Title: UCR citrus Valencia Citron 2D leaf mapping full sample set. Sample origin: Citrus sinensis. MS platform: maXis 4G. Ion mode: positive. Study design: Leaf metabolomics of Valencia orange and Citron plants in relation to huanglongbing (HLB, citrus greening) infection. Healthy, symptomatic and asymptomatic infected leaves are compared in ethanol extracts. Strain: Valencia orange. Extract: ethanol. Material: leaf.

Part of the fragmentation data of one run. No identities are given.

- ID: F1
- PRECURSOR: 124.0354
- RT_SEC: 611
mass/charge  Int.
82.9269      0.14
98.9373      0.13
105.9494     0.15
124.0363     1.00

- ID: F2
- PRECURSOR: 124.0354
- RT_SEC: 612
mass/charge  Int.
100.9345     0.54
107.0596     1.00
115.9648     0.62

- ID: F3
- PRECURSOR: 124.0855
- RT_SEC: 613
mass/charge  Int.
84.0648      0.04
97.9540      0.03
124.0858     1.00

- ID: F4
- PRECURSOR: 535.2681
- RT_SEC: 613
mass/charge  Int.
113.0568     0.08
125.0314     0.05
131.1050     0.11
153.0885     0.06
182.0826     0.09
206.0950     0.04
245.1038     0.05
271.1032     0.07
282.2617     0.05
317.0500     0.04
331.2093     0.07
338.1529     0.07
389.1727     0.07
390.1747     0.11
391.1646     0.05
391.1935     0.08
399.1825     0.07
405.2024     0.16
419.1637     0.05
419.2186     0.33
420.2309     0.06
433.2396     0.21
434.2029     0.08
434.2467     0.17
435.2542     0.10
447.2171     0.21
447.6887     0.06
448.2653     0.08
461.2299     0.07
462.1820     0.09
474.2322     0.04
507.2660     0.08
508.2300     0.04
508.2802     0.07
520.2409     0.04
535.2725     1.00

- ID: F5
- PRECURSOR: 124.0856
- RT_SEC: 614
mass/charge  Int.
85.0365      0.08
113.0049     0.10
124.0854     1.00

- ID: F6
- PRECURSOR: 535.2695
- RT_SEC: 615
mass/charge  Int.
134.9901     0.04
184.8873     0.03
191.9019     0.07
203.0556     0.09
209.0774     0.04
240.9074     0.03
335.1738     0.05
372.8383     0.04
396.7288     0.05
403.1806     0.07
404.1482     0.06
404.2001     0.04
405.2160     0.04
419.2481     0.07
420.2079     0.05
420.2272     0.05
421.2326     0.04
433.1931     0.05
434.2054     0.06
434.2445     0.05
435.2457     0.15
436.2564     0.04
447.2371     0.10
448.2456     0.07
450.2742     0.06
463.2135     0.03
473.0769     0.03
492.2536     0.04
492.8301     0.06
495.8372     0.06
495.9079     0.06
507.2333     0.07
507.2767     0.08
508.2684     0.03
514.9103     0.05
535.2709     1.00

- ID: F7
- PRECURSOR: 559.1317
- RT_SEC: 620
mass/charge  Int.
101.0583     0.06
158.9713     0.04
202.0081     0.02
218.0946     0.06
225.0556     0.03
283.0489     0.06
286.0379     0.02
308.8279     0.03
322.1046     0.04
332.7948     0.04
341.9256     0.04
351.7656     0.03
373.0976     0.02
432.9735     0.04
439.2076     0.04
502.2836     0.04
519.2439     0.04
536.2362     0.02
537.2756     0.04
541.2708     0.03
543.4801     0.04
556.3991     0.04
557.3308     0.04
559.1306     1.00

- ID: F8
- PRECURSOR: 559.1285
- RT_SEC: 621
mass/charge  Int.
233.1244     0.03
238.0582     0.03
274.0218     0.02
285.0288     0.01
295.1608     0.02
301.0618     0.02
303.2006     0.03
329.1753     0.03
343.0222     0.04
343.7642     0.02
343.9164     0.01
357.0640     0.03
359.8822     0.03
371.0973     0.05
373.1405     0.02
374.0948     0.03
399.0953     0.02
451.1077     0.02
456.9120     0.02
484.8805     0.02
507.0061     0.04
531.2628     0.02
533.9761     0.02
535.1265     0.02
541.3981     0.02
553.2515     0.02
554.2640     0.02
554.8586     0.02
555.7425     0.02
556.2366     0.01
557.3885     0.02
559.1317     1.00

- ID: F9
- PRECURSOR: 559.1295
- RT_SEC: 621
mass/charge  Int.
167.0376     0.02
181.9772     0.01
208.0341     0.02
211.0073     0.02
223.0674     0.02
269.8854     0.01
279.8383     0.02
279.8896     0.02
283.0772     0.02
286.0003     0.02
299.0614     0.02
311.2514     0.02
353.2864     0.02
353.3105     0.02
359.1653     0.03
359.2004     0.02
371.1015     0.04
371.8934     0.02
372.0985     0.03
373.1070     0.04
375.0788     0.02
378.2140     0.02
382.8503     0.02
400.8825     0.02
479.3065     0.02
497.9949     0.02
516.3647     0.02
520.0502     0.01
521.1480     0.02
529.0137     0.02
532.7039     0.02
538.1296     0.02
546.4791     0.03
556.1381     0.02
556.5273     0.02
559.1294     1.00

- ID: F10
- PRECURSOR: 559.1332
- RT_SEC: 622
mass/charge  Int.
115.0709     0.05
166.9574     0.05
175.0322     0.04
189.0052     0.05
225.0712     0.04
277.0202     0.06
285.0231     0.05
295.8792     0.03
297.0812     0.06
327.1565     0.04
337.1009     0.03
356.0637     0.03
357.0686     0.05
367.0700     0.05
369.1490     0.03
371.1003     0.06
373.1086     0.07
406.2672     0.05
410.9996     0.04
448.2046     0.03
455.0355     0.06
501.2756     0.04
505.8175     0.03
520.7552     0.03
521.2804     0.03
530.1466     0.05
542.7269     0.06
556.3622     0.03
557.2087     0.04
559.1357     1.00

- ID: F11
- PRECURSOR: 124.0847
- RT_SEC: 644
mass/charge  Int.
83.0561      0.04
115.9637     0.04
124.0852     1.00

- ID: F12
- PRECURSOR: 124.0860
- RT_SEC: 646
mass/charge  Int.
83.0624      0.04
102.9555     0.04
120.9702     0.05
124.0844     1.00

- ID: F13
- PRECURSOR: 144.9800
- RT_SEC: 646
mass/charge  Int.
121.9644     1.00
123.9646     0.04
131.9618     0.19
144.9816     0.40

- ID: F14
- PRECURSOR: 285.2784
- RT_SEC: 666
mass/charge  Int.
83.0838      0.08
85.0980      0.08
89.0545      0.11
95.0825      0.04
103.0719     0.12
109.0364     0.06
111.0794     0.10
115.9589     0.06
117.0925     0.06
121.1025     0.05
132.0859     0.06
133.9823     0.06
139.1469     0.07
143.9917     0.05
158.0934     0.06
159.1333     0.08
173.0070     0.05
179.0867     0.06
187.1693     0.07
191.1642     0.05
193.1257     0.07
201.0880     0.05
203.8653     0.06
210.1985     0.09
217.8548     0.07
233.2333     0.07
242.1181     0.06
244.9873     0.08
253.8396     0.06
256.1186     0.04
271.0759     0.05
280.2578     0.05
282.2388     0.06
285.2747     1.00

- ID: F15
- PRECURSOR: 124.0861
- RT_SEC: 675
mass/charge  Int.
83.0607      0.05
96.8957      0.03
101.9490     0.06
109.0066     0.04
116.9677     0.04
124.0849     1.00

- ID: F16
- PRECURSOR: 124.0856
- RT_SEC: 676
mass/charge  Int.
115.9633     0.02
124.0853     1.00

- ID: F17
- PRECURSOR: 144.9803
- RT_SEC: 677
mass/charge  Int.
121.9640     1.00
123.9654     0.06
131.9601     0.17
144.9802     0.31

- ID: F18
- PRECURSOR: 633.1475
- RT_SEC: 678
mass/charge  Int.
150.0458     0.02
192.9888     0.02
197.0602     0.01
224.0567     0.02
225.0063     0.01
225.0429     0.01
226.0397     0.02
244.9496     0.02
275.0851     0.02
287.0103     0.04
291.2122     0.02
297.0782     0.02
298.0486     0.02
299.0554     0.02
300.0651     0.04
301.0621     0.02
355.0648     0.02
356.0737     0.03
357.0603     0.01
371.0967     0.04
372.1069     0.03
373.0813     0.02
374.0971     0.03
415.8815     0.02
422.6959     0.02
447.1180     0.04
448.1204     0.02
454.3999     0.02
519.9856     0.01
534.6852     0.02
537.8488     0.03
549.8527     0.03
554.8608     0.02
608.7562     0.02
631.4553     0.02
633.1470     1.00

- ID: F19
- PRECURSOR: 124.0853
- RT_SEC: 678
mass/charge  Int.
107.0599     0.06
115.9590     0.05
116.9749     0.05
124.0856     1.00

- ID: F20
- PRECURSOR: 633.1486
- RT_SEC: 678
mass/charge  Int.
101.0687     0.04
168.0367     0.03
182.8892     0.02
223.0630     0.03
225.0782     0.03
226.0400     0.03
270.9614     0.05
284.8177     0.02
285.8159     0.03
302.9172     0.02
325.9805     0.01
357.0600     0.03
357.9608     0.05
358.0673     0.03
367.8218     0.03
371.1122     0.02
372.0962     0.04
373.1072     0.06
375.0898     0.02
376.1018     0.03
431.0733     0.02
434.0884     0.02
448.1192     0.01
457.3722     0.03
489.3818     0.03
521.1310     0.02
538.9666     0.03
551.0001     0.03
567.0410     0.03
572.6800     0.01
598.3888     0.03
606.2368     0.02
620.1217     0.02
625.8775     0.02
631.2922     0.02
633.1511     1.00

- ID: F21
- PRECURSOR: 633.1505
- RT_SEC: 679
mass/charge  Int.
82.9329      0.06
145.0146     0.09
150.0616     0.09
162.9094     0.06
242.8350     0.06
267.0027     0.08
285.1336     0.07
317.8686     0.07
369.0445     0.06
374.0941     0.08
375.0994     0.07
397.1556     0.05
420.9796     0.06
428.1958     0.06
450.9942     0.07
457.1470     0.05
480.2423     0.07
534.8818     0.06
550.8956     0.06
560.1257     0.12
567.3412     0.09
568.7282     0.09
572.2636     0.06
573.4954     0.06
574.2860     0.10
575.3976     0.06
579.0662     0.06
589.2535     0.06
593.8501     0.11
599.9424     0.07
603.8124     0.12
612.9520     0.06
614.4779     0.07
625.2291     0.08
630.5585     0.06
633.1483     1.00

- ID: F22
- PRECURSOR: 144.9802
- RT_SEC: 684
mass/charge  Int.
121.9642     1.00
122.9696     0.06
123.9649     0.04
131.9606     0.22
133.9602     0.03
144.9804     0.16

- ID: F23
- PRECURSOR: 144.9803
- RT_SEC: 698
mass/charge  Int.
121.9648     1.00
123.9633     0.06
131.9582     0.19
133.9607     0.06
144.9807     0.42

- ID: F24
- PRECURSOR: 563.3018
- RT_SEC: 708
mass/charge  Int.
138.9031     0.04
147.1123     0.05
168.0303     0.06
205.1150     0.07
314.1554     0.05
365.1099     0.06
367.1765     0.04
393.3245     0.05
403.1888     0.04
405.2092     0.08
418.1734     0.05
418.2105     0.06
419.2044     0.10
420.2368     0.08
433.1980     0.10
433.2366     0.09
435.2528     0.16
443.9009     0.04
447.2175     0.14
448.2271     0.04
448.2612     0.04
456.0201     0.08
462.2647     0.04
481.2546     0.07
489.2840     0.07
491.2816     0.04
495.0461     0.04
507.2861     0.09
515.3128     0.06
517.7266     0.05
526.6653     0.04
534.2589     0.05
535.2756     0.18
536.2711     0.05
537.2609     0.05
563.2977     1.00

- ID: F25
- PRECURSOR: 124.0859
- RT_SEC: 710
mass/charge  Int.
83.0581      0.04
124.0864     1.00

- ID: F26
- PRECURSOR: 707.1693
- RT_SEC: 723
mass/charge  Int.
173.9857     0.03
198.0820     0.06
223.0625     0.03
225.0401     0.07
242.8386     0.04
253.9031     0.03
265.0150     0.02
272.9921     0.04
321.0858     0.03
368.9930     0.03
369.8138     0.03
371.1026     0.03
372.0964     0.03
373.0962     0.03
379.2144     0.03
404.7802     0.03
433.2421     0.02
447.1320     0.04
507.7803     0.04
696.0977     0.02
696.2801     0.02
707.1658     1.00

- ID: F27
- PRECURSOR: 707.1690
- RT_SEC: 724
mass/charge  Int.
80.9447      0.01
150.0427     0.02
191.9654     0.01
209.0091     0.01
217.0791     0.01
225.0215     0.01
241.0777     0.01
281.0433     0.01
281.2501     0.01
284.8227     0.01
298.0762     0.01
299.0643     0.02
300.0445     0.01
356.0657     0.01
357.0649     0.02
358.0718     0.01
371.1011     0.04
372.1062     0.02
373.1029     0.01
375.0854     0.01
376.0717     0.01
421.9848     0.01
424.8777     0.01
431.0867     0.03
432.0833     0.01
445.1082     0.01
446.1221     0.01
472.9348     0.02
537.5266     0.02
538.1035     0.01
539.2367     0.01
568.6689     0.01
577.5221     0.01
689.6550     0.01
704.8647     0.01
707.1654     1.00

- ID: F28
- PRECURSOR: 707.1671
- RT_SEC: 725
mass/charge  Int.
91.0571      0.02
215.9350     0.01
223.0615     0.01
226.0596     0.01
227.0222     0.02
265.0282     0.01
267.0033     0.01
294.8951     0.02
300.0578     0.02
301.0598     0.02
303.0498     0.01
307.3362     0.01
314.8459     0.02
337.1055     0.02
356.0598     0.02
358.0476     0.02
361.0315     0.04
371.1034     0.05
372.1038     0.03
373.1082     0.04
374.0769     0.03
430.0888     0.02
447.1110     0.02
491.0021     0.02
505.0796     0.02
505.8497     0.02
507.3206     0.02
518.3093     0.01
522.6288     0.01
547.0074     0.01
581.9938     0.01
647.0424     0.02
670.1694     0.02
703.5092     0.01
705.0429     0.02
707.1689     1.00

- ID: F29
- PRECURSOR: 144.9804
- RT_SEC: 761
mass/charge  Int.
121.9647     1.00
123.9621     0.06
131.9602     0.21
144.9800     0.27

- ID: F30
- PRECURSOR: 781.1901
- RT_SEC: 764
mass/charge  Int.
143.0876     0.03
179.9084     0.03
223.0634     0.11
225.0416     0.07
226.0650     0.03
266.9950     0.04
268.0114     0.03
271.9704     0.03
285.0590     0.03
286.8119     0.03
299.0549     0.09
300.0649     0.06
315.1013     0.03
334.1638     0.04
356.0635     0.04
357.0720     0.07
371.0908     0.08
372.0959     0.04
373.1017     0.08
383.1961     0.04
429.0829     0.06
430.0826     0.03
431.0546     0.03
431.0911     0.04
447.0948     0.03
448.1140     0.05
504.6950     0.04
505.1002     0.08
508.1147     0.03
613.4857     0.03
654.4655     0.03
687.7442     0.03
711.0141     0.03
778.4877     0.03
779.4785     0.04
781.1895     1.00

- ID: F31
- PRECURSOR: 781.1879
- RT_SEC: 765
mass/charge  Int.
223.0620     0.04
225.0364     0.02
225.0622     0.03
226.0375     0.02
227.0406     0.01
250.9876     0.02
268.9670     0.01
282.0507     0.02
285.0073     0.02
287.0042     0.02
298.0842     0.03
299.0648     0.03
300.0609     0.04
301.0661     0.01
302.0593     0.02
356.0740     0.02
357.4038     0.02
360.0260     0.05
361.0254     0.02
371.0983     0.03
372.1036     0.07
373.0965     0.07
374.0631     0.02
374.0929     0.02
429.0956     0.03
430.1006     0.02
431.0826     0.02
446.1242     0.04
447.1165     0.03
448.1118     0.01
504.1081     0.03
506.0986     0.01
519.1488     0.01
520.1392     0.02
521.1405     0.02
781.1890     1.00

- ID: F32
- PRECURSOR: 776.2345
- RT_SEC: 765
mass/charge  Int.
147.0672     0.15
149.0446     0.16
207.0321     0.27
210.9922     0.16
223.0578     0.41
224.0682     0.22
225.0430     0.96
226.8853     0.17
227.0324     0.15
239.0840     0.16
267.0019     0.28
268.9938     0.39
281.0488     0.16
284.0315     0.19
285.0108     0.56
287.0068     0.14
297.0808     0.38
299.0612     0.92
301.0614     0.23
343.0219     0.16
355.0716     0.31
356.0673     0.25
357.0682     0.39
358.0651     0.15
359.0251     0.77
371.1012     1.00
372.1020     0.39
373.0940     0.21
429.0822     0.16
445.1257     0.27
446.1308     0.36
503.1142     0.21
504.1433     0.15
575.3557     0.19
611.6700     0.16
776.2309     0.15

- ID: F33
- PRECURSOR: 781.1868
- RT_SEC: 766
mass/charge  Int.
122.0314     0.02
132.9907     0.02
150.0432     0.02
169.0475     0.02
209.0190     0.03
223.0620     0.10
225.0704     0.03
227.0410     0.03
268.9834     0.08
280.9772     0.02
283.0203     0.02
299.0821     0.03
300.0706     0.07
308.8109     0.02
355.0624     0.04
356.0656     0.05
357.0657     0.03
359.0356     0.06
371.0941     0.05
372.1075     0.03
373.0917     0.04
383.1830     0.02
432.1017     0.02
445.0020     0.02
445.1136     0.04
446.1161     0.04
447.1075     0.04
448.1110     0.04
586.1504     0.02
587.5198     0.02
608.8193     0.02
654.5160     0.04
654.9590     0.03
777.4699     0.02
779.5280     0.06
781.1839     1.00

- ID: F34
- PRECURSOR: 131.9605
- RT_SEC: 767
mass/charge  Int.
121.9658     1.00
123.9639     0.08
131.9603     0.08

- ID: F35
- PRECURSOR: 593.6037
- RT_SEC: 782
mass/charge  Int.
153.1627     0.08
181.0527     0.10
190.2130     0.06
205.0754     0.10
237.1020     0.09
272.1162     0.07
288.8300     0.09
309.3243     0.24
310.3121     1.00
311.3113     0.28
319.0985     0.07
327.3359     0.23
354.9776     0.08
383.2090     0.07
425.9499     0.10
426.9573     0.10
427.3043     0.07
427.7232     0.08
460.8468     0.12
491.2381     0.05
509.3808     0.12
527.0131     0.08
588.3123     0.05
590.3821     0.06
591.5443     0.06
591.9556     0.04
593.5968     0.47

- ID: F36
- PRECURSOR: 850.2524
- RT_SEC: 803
mass/charge  Int.
149.0415     0.19
149.0601     0.16
178.0628     0.13
215.1325     0.14
216.2508     0.15
223.0656     0.54
224.0608     0.17
225.0428     0.20
226.0400     0.33
240.8770     0.13
266.9796     0.13
281.0523     0.19
285.0139     0.40
287.0147     0.23
296.1539     0.15
298.0778     0.14
299.0585     0.81
300.0522     0.38
301.0610     0.29
303.0160     0.14
314.9141     0.14
341.0215     0.18
355.0692     0.88
357.0732     0.22
358.0689     0.18
359.0297     0.44
361.0204     0.13
371.1065     1.00
372.1003     0.86
373.1025     0.24
373.1929     0.13
445.1181     0.44
446.1154     0.16
504.1003     0.20
807.9995     0.14
809.0167     0.13

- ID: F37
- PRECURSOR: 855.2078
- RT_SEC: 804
mass/charge  Int.
190.9967     0.05
209.0077     0.04
223.0641     0.09
224.0690     0.04
225.0489     0.06
268.9862     0.04
281.0587     0.03
283.0242     0.04
285.0119     0.05
286.0105     0.04
287.0047     0.06
299.0622     0.07
300.0598     0.08
301.0593     0.03
325.0009     0.03
343.0246     0.03
355.0684     0.17
356.0730     0.12
357.0742     0.16
359.0322     0.11
359.0634     0.03
360.0342     0.05
361.0265     0.03
371.1007     0.17
372.1020     0.22
373.0977     0.18
375.0861     0.05
429.0838     0.05
431.0767     0.06
445.1174     0.08
446.1246     0.10
447.1246     0.10
448.1194     0.04
503.1156     0.05
853.5472     0.03
855.2072     1.00

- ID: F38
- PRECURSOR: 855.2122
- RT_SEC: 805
mass/charge  Int.
150.0454     0.06
152.9654     0.07
167.0507     0.07
208.0325     0.06
211.0039     0.07
223.0679     0.23
225.0442     0.08
240.0713     0.09
267.0046     0.10
281.0551     0.06
282.0579     0.06
285.0034     0.17
297.0823     0.10
299.0500     0.10
300.0617     0.08
341.0078     0.08
343.0038     0.10
344.9799     0.07
353.1618     0.06
355.0711     0.23
356.0721     0.21
357.0590     0.13
358.0559     0.15
359.0457     0.09
360.0245     0.07
371.0901     0.15
371.1192     0.07
372.1137     0.06
373.0846     0.24
374.1205     0.09
431.0817     0.06
443.2574     0.06
447.1276     0.18
525.3002     0.07
606.8515     0.06
855.2050     1.00

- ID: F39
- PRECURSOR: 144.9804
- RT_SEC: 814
mass/charge  Int.
121.9638     1.00
122.9665     0.04
123.9629     0.07
131.9594     0.22
144.9803     0.44

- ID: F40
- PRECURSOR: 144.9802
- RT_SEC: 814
mass/charge  Int.
121.9640     1.00
123.9647     0.04
131.9596     0.15
144.9797     0.29
